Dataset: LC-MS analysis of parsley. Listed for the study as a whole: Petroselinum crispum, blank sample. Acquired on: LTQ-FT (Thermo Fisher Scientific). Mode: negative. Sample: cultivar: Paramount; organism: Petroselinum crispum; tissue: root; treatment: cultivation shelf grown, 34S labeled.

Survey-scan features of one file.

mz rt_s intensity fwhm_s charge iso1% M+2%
394.9757 4494 3.1e4 12 - - -
566.2343 4501 1.5e4 24 1 29 -
639.1871 4501 1.3e4 19 1 35 -
867.3811 4503 5.0e4 17 1 50 14
479.1923 4503 3.4e4 24 1 27 3
594.2555 4503 3.1e4 24 1 27 4
175.0244 4503 1.6e4 22 1 10 -
330.9797 4506 5.2e4 31 1 9 -
394.9758 4508 3.8e4 24 - - -
698.3278 4513 5.6e4 22 1 36 9
763.4268 4513 5.2e4 19 1 41 10
809.4331 4513 1.5e4 19 1 38 -
450.2626 4520 1.3e4 19 1 23 -
891.3234 4522 1.9e4 29 1 52 18
229.0870 4525 1.4e4 21 1 15 -
1455.4892 4527 1.2e4 17 1 98 44
955.3189 4530 1.9e4 17 1 60 18
790.2352 4530 1.4e4 19 1 38 -
435.2501 4532 2.6e4 22 1 26 -
181.0712 4535 1.9e4 12 - - -
596.2449 4535 1.7e4 22 1 33 -
545.2509 4537 2.0e4 17 1 28 -
806.4183 4549 2.6e4 17 1 49 -
625.2080 4549 2.5e4 15 1 41 -
740.3703 4549 2.5e4 17 1 33 -
713.3523 4549 2.4e4 17 1 37 28
181.0714 4549 1.8e4 42 1 13 -
935.2928 4549 1.5e4 17 1 79 -
1401.7677 4552 2.2e4 12 1 86 23
175.0243 4552 1.2e4 15 - - -
724.3647 4552 1.2e4 16 - - -
891.3247 4554 2.0e4 16 1 53 14
853.4089 4557 2.2e4 14 1 37 -
723.3611 4557 1.5e4 28 1 32 11
175.0244 4559 7.0e4 21 - - -
562.2299 4565 6.1e4 27 1 28 4
920.2928 4565 3.2e4 18 1 68 16
175.0250 4568 7.0e4 16 1 8 -
373.1658 4568 1.6e4 18 1 22 -
175.0246 4570 7.5e4 20 1 7 -
